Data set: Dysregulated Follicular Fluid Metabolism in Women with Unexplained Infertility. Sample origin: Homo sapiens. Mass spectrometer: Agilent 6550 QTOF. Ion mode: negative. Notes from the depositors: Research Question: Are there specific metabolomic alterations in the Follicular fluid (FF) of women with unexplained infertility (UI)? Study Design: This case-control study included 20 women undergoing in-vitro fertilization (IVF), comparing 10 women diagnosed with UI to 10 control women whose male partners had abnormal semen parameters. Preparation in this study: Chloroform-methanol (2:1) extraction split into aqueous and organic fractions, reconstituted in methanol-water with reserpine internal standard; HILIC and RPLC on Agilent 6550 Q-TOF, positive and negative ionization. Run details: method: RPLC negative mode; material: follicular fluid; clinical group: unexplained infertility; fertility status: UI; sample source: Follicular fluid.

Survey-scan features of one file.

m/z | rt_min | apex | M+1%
288.8696 | 1.93 | 3.5e2 | -
390.9952 | 1.93 | 3.4e2 | -
202.8225 | 1.93 | 3.0e2 | -
198.8030 | 1.95 | 3.4e3 | -
172.8365 | 1.95 | 3.1e3 | -
354.0569 | 1.95 | 1.1e3 | -
168.0378 | 1.95 | 1.1e3 | -
222.8379 | 1.95 | 1.0e3 | -
218.9823 | 1.95 | 7.3e2 | -
110.9049 | 1.95 | 6.8e2 | -
409.9770 | 1.95 | 4.6e2 | -
164.0674 | 1.95 | 4.1e2 | -
209.8246 | 1.95 | 3.1e2 | -
154.9468 | 1.97 | 1.0e3 | -
350.0240 | 1.97 | 6.8e2 | -
166.9908 | 1.97 | 6.6e2 | -
167.0164 | 1.97 | 6.2e2 | -
210.9452 | 1.97 | 6.1e2 | -
276.9849 | 1.97 | 5.0e2 | -
256.9496 | 1.97 | 4.9e2 | -
226.9889 | 1.97 | 4.9e2 | -
190.8873 | 1.97 | 4.8e2 | -
352.0207 | 1.97 | 4.7e2 | -
318.9762 | 1.97 | 4.1e2 | -
260.8096 | 1.97 | 4.0e2 | -
176.8323 | 1.98 | 1.3e3 | -
234.9225 | 1.98 | 1.1e3 | -
230.9499 | 1.98 | 7.4e2 | -
158.9133 | 1.98 | 7.0e2 | -
154.9885 | 1.98 | 6.8e2 | -
261.8075 | 1.98 | 6.6e2 | -
407.9808 | 1.98 | 5.2e2 | -
142.9889 | 1.98 | 4.4e2 | -
282.9747 | 1.98 | 4.4e2 | -
348.0509 | 1.98 | 4.3e2 | -
206.8169 | 1.98 | 3.0e2 | -
302.0976 | 2.00 | 2.9e3 | -
150.8572 | 2.00 | 1.0e3 | -
154.9533 | 2.00 | 9.4e2 | -
179.0492 | 2.00 | 7.1e2 | -
210.8936 | 2.00 | 6.4e2 | -
409.9814 | 2.00 | 4.5e2 | -
347.0543 | 2.00 | 3.2e2 | -
286.8740 | 2.00 | 3.2e2 | -
273.0477 | 2.00 | 2.6e2 | -
172.9220 | 2.02 | 1.5e3 | -
204.9824 | 2.02 | 8.2e2 | -
179.0538 | 2.02 | 6.8e2 | -
129.8896 | 2.02 | 6.6e2 | -
207.0988 | 2.02 | 3.7e2 | -
193.0830 | 2.02 | 3.4e2 | -
264.9829 | 2.05 | 5.3e2 | -
272.9009 | 2.05 | 4.6e2 | -
180.8369 | 2.05 | 4.4e2 | -
250.9882 | 2.05 | 3.7e2 | -
156.9503 | 2.09 | 1.2e3 | -
232.9263 | 2.09 | 6.8e2 | -
179.8363 | 2.09 | 5.9e2 | -
204.9788 | 2.09 | 5.3e2 | -
168.9832 | 2.09 | 4.6e2 | -
258.9941 | 2.09 | 4.5e2 | -
318.9711 | 2.09 | 4.1e2 | -
306.9301 | 2.09 | 3.1e2 | -
186.8682 | 2.11 | 1.2e3 | -
266.7966 | 2.11 | 6.7e2 | -
250.8981 | 2.11 | 5.4e2 | -
224.9897 | 2.11 | 4.9e2 | -
332.1193 | 2.11 | 4.7e2 | -
358.9898 | 2.11 | 4.5e2 | -
187.0927 | 2.11 | 4.2e2 | -
192.8791 | 2.11 | 3.8e2 | -
404.0071 | 2.11 | 3.3e2 | -
415.0825 | 2.11 | 3.1e2 | -
323.0069 | 2.11 | 3.1e2 | -
340.9788 | 2.11 | 3.1e2 | -
178.8346 | 2.13 | 5.5e2 | -
176.9931 | 2.13 | 4.0e2 | -
289.0023 | 2.13 | 3.6e2 | -
280.9342 | 2.14 | 7.3e2 | -
210.9273 | 2.14 | 6.1e2 | -
143.8624 | 2.14 | 4.8e2 | -
272.7875 | 2.14 | 3.6e2 | -
252.9341 | 2.14 | 3.5e2 | -
218.9263 | 2.16 | 1.0e3 | -
182.9496 | 2.16 | 8.9e2 | -
346.8809 | 2.16 | 7.3e2 | -
152.9763 | 2.16 | 7.1e2 | -
229.8686 | 2.16 | 5.3e2 | -
112.9026 | 2.16 | 5.0e2 | -
161.8396 | 2.18 | 1.7e3 | -
166.9196 | 2.18 | 1.0e3 | -
266.9834 | 2.18 | 6.7e2 | -
300.9857 | 2.18 | 6.2e2 | -
403.0157 | 2.18 | 5.4e2 | -
213.0161 | 2.18 | 5.3e2 | -
312.9820 | 2.18 | 4.3e2 | -
190.8869 | 2.18 | 4.3e2 | -
282.9709 | 2.18 | 4.0e2 | -
297.8190 | 2.18 | 2.4e2 | -
256.8191 | 2.19 | 6.9e2 | -
248.9929 | 2.19 | 4.6e2 | -
146.9841 | 2.19 | 4.6e2 | -
190.9912 | 2.19 | 4.5e2 | -
390.9949 | 2.19 | 3.6e2 | -
310.9070 | 2.19 | 2.9e2 | -
141.8856 | 2.21 | 1.4e3 | -
184.9455 | 2.21 | 9.7e2 | -
208.8998 | 2.21 | 7.5e2 | -
280.9796 | 2.21 | 6.3e2 | -
254.9357 | 2.21 | 5.2e2 | -
173.8374 | 2.21 | 5.2e2 | -
245.0432 | 2.25 | 7.8e2 | -
270.7926 | 2.25 | 7.1e2 | -
120.9341 | 2.25 | 5.9e2 | -
315.8275 | 2.25 | 4.0e2 | -
324.0705 | 2.25 | 3.1e2 | -
163.8363 | 2.28 | 1.6e3 | -
303.1102 | 2.28 | 5.2e2 | -
194.9859 | 2.28 | 5.2e2 | -
296.9914 | 2.28 | 4.1e2 | -
331.9133 | 2.28 | 4.0e2 | -
202.8248 | 2.28 | 3.9e2 | -
404.0135 | 2.28 | 3.8e2 | -
270.9780 | 2.28 | 3.6e2 | -
232.9215 | 2.30 | 1.0e3 | -
186.9980 | 2.30 | 8.7e2 | -
256.7636 | 2.30 | 3.8e2 | -
317.8248 | 2.30 | 3.6e2 | -
260.8120 | 2.30 | 3.3e2 | -
243.0273 | 2.32 | 1.4e3 | -
406.8945 | 2.32 | 8.8e2 | -
226.9886 | 2.32 | 5.1e2 | -
142.9883 | 2.32 | 4.7e2 | -
330.9131 | 2.33 | 2.0e3 | -
154.9450 | 2.33 | 1.2e3 | -
158.8884 | 2.33 | 9.4e2 | -
302.9830 | 2.33 | 5.9e2 | -
332.9108 | 2.33 | 5.5e2 | -
348.0503 | 2.33 | 5.2e2 | -
308.9925 | 2.33 | 5.2e2 | -
162.9984 | 2.33 | 4.8e2 | -
262.9895 | 2.33 | 4.1e2 | -
306.9255 | 2.33 | 3.5e2 | -
222.9962 | 2.33 | 3.4e2 | -
174.9182 | 2.35 | 1.2e3 | -
158.9162 | 2.35 | 7.1e2 | -
266.7962 | 2.35 | 7.0e2 | -
192.8828 | 2.35 | 6.2e2 | -
358.9859 | 2.35 | 5.0e2 | -
254.9314 | 2.35 | 5.0e2 | -
306.9913 | 2.35 | 4.2e2 | -
229.0475 | 2.37 | 2.5e3 | -
142.9456 | 2.37 | 7.9e2 | -
220.9796 | 2.37 | 6.5e2 | -
279.8513 | 2.37 | 5.4e2 | -
194.9246 | 2.37 | 4.1e2 | -
255.2269 | 2.38 | 1.2e3 | -
258.9152 | 2.38 | 1.0e3 | -
242.9815 | 2.38 | 7.9e2 | -
210.9274 | 2.38 | 6.4e2 | -
210.9424 | 2.38 | 5.3e2 | -
178.9881 | 2.38 | 4.8e2 | -
210.8384 | 2.38 | 4.6e2 | -
208.9809 | 2.38 | 4.2e2 | -
296.9030 | 2.42 | 6.4e2 | -
332.1203 | 2.42 | 5.5e2 | -
214.9199 | 2.42 | 5.4e2 | -
202.9904 | 2.42 | 4.6e2 | -
158.9475 | 2.42 | 4.1e2 | -
252.8921 | 2.42 | 4.0e2 | -
323.0062 | 2.42 | 3.6e2 | -
168.9875 | 2.42 | 3.5e2 | -
180.8356 | 2.42 | 3.2e2 | -
228.9863 | 2.46 | 6.1e2 | -
324.9887 | 2.46 | 4.4e2 | -
246.9923 | 2.46 | 4.0e2 | -
181.8934 | 2.46 | 3.8e2 | -
276.9281 | 2.46 | 2.8e2 | -
132.9173 | 2.49 | 7.3e2 | -
230.9514 | 2.49 | 7.2e2 | -
252.9371 | 2.49 | 6.3e2 | -
137.0222 | 2.49 | 5.8e2 | -
250.8976 | 2.49 | 4.3e2 | -
128.9928 | 2.49 | 3.6e2 | -
192.8781 | 2.49 | 3.6e2 | -
220.9221 | 2.51 | 9.9e2 | -
260.7820 | 2.51 | 7.0e2 | -
280.9323 | 2.51 | 5.0e2 | -
276.9843 | 2.51 | 4.2e2 | -
152.8793 | 2.53 | 6.8e2 | -
178.8376 | 2.53 | 6.6e2 | -
190.8850 | 2.53 | 5.1e2 | -
130.9210 | 2.53 | 4.6e2 | -
121.0262 | 2.53 | 4.1e2 | -
296.8953 | 2.53 | 3.5e2 | -
306.9893 | 2.53 | 3.4e2 | -
250.9889 | 2.53 | 3.1e2 | -
303.1136 | 2.54 | 7.7e2 | -
331.9137 | 2.54 | 4.6e2 | -
165.8298 | 2.54 | 4.0e2 | -
176.9944 | 2.54 | 3.4e2 | -
252.8829 | 2.54 | 3.4e2 | -
130.8850 | 2.56 | 3.7e3 | 16
143.8833 | 2.56 | 1.0e3 | -
218.9844 | 2.56 | 6.0e2 | -
256.9497 | 2.56 | 5.6e2 | -
228.8352 | 2.56 | 5.1e2 | -
196.9794 | 2.56 | 4.7e2 | -
268.9887 | 2.56 | 4.2e2 | -
266.9838 | 2.56 | 3.8e2 | -
243.0269 | 2.58 | 9.7e2 | -
216.9815 | 2.58 | 6.6e2 | -
152.9735 | 2.58 | 6.1e2 | -
165.8349 | 2.58 | 5.5e2 | -
268.9084 | 2.58 | 5.3e2 | -
256.7634 | 2.58 | 4.7e2 | -
405.0199 | 2.58 | 3.3e2 | -
203.7941 | 2.59 | 1.5e3 | -
248.9904 | 2.59 | 4.6e2 | -
274.9859 | 2.59 | 4.3e2 | -
155.9037 | 2.59 | 3.8e2 | -
154.9549 | 2.63 | 9.2e2 | -
159.8412 | 2.63 | 8.2e2 | -
112.9039 | 2.63 | 6.2e2 | -
224.9924 | 2.63 | 4.8e2 | -
294.9755 | 2.63 | 4.0e2 | -
306.9947 | 2.63 | 3.8e2 | -
132.8822 | 2.68 | 1.5e3 | -
186.9998 | 2.68 | 1.0e3 | -
280.9801 | 2.68 | 7.8e2 | -
246.9221 | 2.68 | 6.6e2 | -
348.8809 | 2.68 | 5.4e2 | -
169.0060 | 2.68 | 4.2e2 | -
202.9100 | 2.68 | 4.1e2 | -
202.9553 | 2.68 | 4.0e2 | -
167.0167 | 2.68 | 3.8e2 | -
110.9217 | 2.68 | 3.4e2 | -
166.8293 | 2.69 | 2.4e3 | -
360.0674 | 2.69 | 1.0e3 | -
190.9910 | 2.69 | 4.7e2 | -
254.7654 | 2.69 | 4.3e2 | -
173.8372 | 2.69 | 4.3e2 | -
270.9034 | 2.71 | 9.9e2 | -
332.1179 | 2.71 | 4.6e2 | -
298.9757 | 2.71 | 4.3e2 | -
212.8886 | 2.71 | 4.2e2 | -
304.9809 | 2.71 | 4.1e2 | -
188.9937 | 2.71 | 3.7e2 | -
258.7576 | 2.71 | 3.6e2 | -
260.9900 | 2.71 | 3.5e2 | -
180.9802 | 2.73 | 8.7e2 | -
110.9049 | 2.73 | 6.4e2 | -
210.9454 | 2.73 | 5.9e2 | -
129.8892 | 2.73 | 5.8e2 | -
272.9008 | 2.73 | 5.1e2 | -
270.8571 | 2.73 | 4.2e2 | -
194.9241 | 2.73 | 3.9e2 | -
198.9488 | 2.74 | 2.0e3 | -
132.8652 | 2.74 | 1.3e3 | -
170.8296 | 2.74 | 9.5e2 | -
270.7923 | 2.74 | 5.0e2 | -
171.0148 | 2.74 | 4.9e2 | -
234.8540 | 2.74 | 4.6e2 | -
254.9359 | 2.74 | 4.2e2 | -
298.9845 | 2.74 | 4.0e2 | -
344.9761 | 2.74 | 3.7e2 | -
242.9828 | 2.78 | 8.2e2 | -
175.8358 | 2.78 | 5.7e2 | -
103.9164 | 2.78 | 5.0e2 | -
128.9925 | 2.78 | 4.8e2 | -
260.8136 | 2.78 | 3.9e2 | -
216.9130 | 2.78 | 2.9e2 | -
266.9808 | 2.80 | 7.7e2 | -
290.9987 | 2.80 | 4.5e2 | -
262.9890 | 2.80 | 4.4e2 | -
346.8839 | 2.84 | 9.6e2 | -
253.8213 | 2.84 | 8.8e2 | -
281.0998 | 2.84 | 7.1e2 | -
300.9894 | 2.84 | 6.5e2 | -
250.8994 | 2.84 | 4.3e2 | -
213.0106 | 2.84 | 4.0e2 | -
204.8203 | 2.84 | 3.8e2 | -
348.8828 | 2.84 | 3.4e2 | -
380.9880 | 2.84 | 3.0e2 | -
154.9439 | 2.89 | 1.2e3 | -
264.7734 | 2.89 | 5.0e2 | -
267.8433 | 2.89 | 2.9e2 | -
415.0837 | 2.91 | 6.8e2 | -
186.9951 | 2.91 | 6.4e2 | -
276.9871 | 2.91 | 5.8e2 | -
278.9819 | 2.91 | 5.2e2 | -
373.0033 | 2.91 | 4.3e2 | -
145.0056 | 2.91 | 3.5e2 | -
336.9861 | 2.91 | 3.2e2 | -
349.0058 | 2.91 | 3.2e2 | -
178.9888 | 2.94 | 6.3e2 | -
178.8338 | 2.94 | 5.3e2 | -
256.9498 | 2.94 | 5.1e2 | -
173.8385 | 2.94 | 5.0e2 | -
250.9901 | 2.94 | 4.5e2 | -
362.0664 | 2.94 | 3.7e2 | -
206.9979 | 2.94 | 3.5e2 | -
152.9758 | 2.96 | 5.3e2 | -
264.9855 | 2.96 | 5.3e2 | -
302.9826 | 2.96 | 5.1e2 | -
215.8640 | 2.96 | 4.1e2 | -
241.0047 | 2.96 | 3.7e2 | -
186.0509 | 2.98 | 4.9e3 | 18
121.0258 | 2.98 | 5.2e2 | -
549.9542 | 3.01 | 1.1e3 | -
258.8145 | 3.01 | 8.0e2 | -
200.9171 | 3.01 | 6.2e2 | -
356.9853 | 3.01 | 5.4e2 | -
346.8794 | 3.01 | 5.1e2 | -
314.9828 | 3.01 | 4.6e2 | -
391.0617 | 3.01 | 3.8e2 | -
126.9993 | 3.01 | 3.0e2 | -
527.9610 | 3.01 | 2.8e2 | -
543.9364 | 3.08 | 1.2e3 | -
568.0325 | 3.08 | 7.0e2 | -
124.8875 | 3.08 | 5.0e2 | -
505.9738 | 3.08 | 4.6e2 | -
190.9884 | 3.08 | 4.0e2 | -
208.9979 | 3.08 | 3.8e2 | -
443.9951 | 3.09 | 1.7e3 | -
258.8118 | 3.09 | 8.1e2 | -
284.9910 | 3.09 | 6.3e2 | -
551.9594 | 3.09 | 6.1e2 | -
208.9792 | 3.09 | 5.9e2 | -
827.0943 | 3.09 | 4.3e2 | -
160.9114 | 3.09 | 3.9e2 | -
387.0120 | 3.09 | 3.9e2 | -
132.9164 | 3.09 | 3.7e2 | -
411.0470 | 3.11 | 9.9e2 | -
487.9787 | 3.11 | 9.5e2 | 35
541.9395 | 3.11 | 9.4e2 | -
552.0614 | 3.11 | 9.4e2 | -
787.1273 | 3.11 | 7.0e2 | -
154.9888 | 3.11 | 6.8e2 | -
641.2264 | 3.11 | 6.4e2 | -
340.9937 | 3.11 | 6.0e2 | -
334.9865 | 3.11 | 5.9e2 | -
346.0667 | 3.11 | 5.4e2 | -
442.9956 | 3.11 | 5.3e2 | -
294.9830 | 3.11 | 5.2e2 | -
146.0212 | 3.11 | 4.5e2 | -
484.9869 | 3.13 | 7.0e2 | -
440.0746 | 3.13 | 6.3e2 | -
213.0149 | 3.13 | 6.1e2 | -
280.9793 | 3.13 | 5.5e2 | -
628.0429 | 3.13 | 5.4e2 | -
491.0904 | 3.13 | 3.8e2 | -
332.9864 | 3.13 | 3.7e2 | -
290.9920 | 3.13 | 3.6e2 | -
491.9968 | 3.14 | 2.3e3 | 26
494.0071 | 3.14 | 1.5e3 | -
179.8371 | 3.14 | 8.4e2 | -
403.0218 | 3.14 | 7.6e2 | -
601.8962 | 3.14 | 4.3e2 | -
488.0118 | 3.14 | 4.1e2 | -
143.8602 | 3.14 | 3.9e2 | -
152.9936 | 3.14 | 3.9e2 | -
302.1090 | 3.18 | 5.3e3 | 18
435.0349 | 3.18 | 1.1e3 | -
256.8166 | 3.18 | 1.0e3 | -
496.0117 | 3.18 | 8.3e2 | -
298.0643 | 3.18 | 5.6e2 | -
181.8338 | 3.18 | 5.4e2 | -
212.9935 | 3.18 | 4.7e2 | -
478.0348 | 3.18 | 4.6e2 | -
537.9222 | 3.18 | 3.7e2 | -
819.0820 | 3.18 | 2.9e2 | -
163.8386 | 3.23 | 1.2e3 | -
547.9549 | 3.23 | 8.4e2 | -
620.2181 | 3.23 | 5.9e2 | -
224.9915 | 3.23 | 5.7e2 | -
182.9838 | 3.23 | 5.1e2 | -
449.0030 | 3.23 | 3.9e2 | -
489.9993 | 3.29 | 2.0e3 | 27
220.8407 | 3.29 | 1.6e3 | -
829.1166 | 3.29 | 9.2e2 | -
420.0801 | 3.29 | 8.8e2 | -
789.1277 | 3.29 | 6.4e2 | -
146.9837 | 3.29 | 6.1e2 | -
308.9918 | 3.29 | 6.1e2 | -
280.9832 | 3.29 | 5.9e2 | -
194.9858 | 3.29 | 5.6e2 | -
338.1034 | 3.29 | 5.4e2 | -
296.9899 | 3.29 | 5.1e2 | -
354.1013 | 3.29 | 5.0e2 | -
360.0652 | 3.29 | 4.9e2 | -
449.0103 | 3.29 | 4.4e2 | -
439.0511 | 3.29 | 3.8e2 | -
881.0600 | 3.29 | 3.7e2 | -
849.1894 | 3.33 | 1.7e3 | -
825.0955 | 3.33 | 9.3e2 | -
301.0763 | 3.33 | 8.4e2 | -
684.1843 | 3.33 | 7.8e2 | -
470.0011 | 3.33 | 7.3e2 | -
502.0783 | 3.33 | 7.2e2 | -
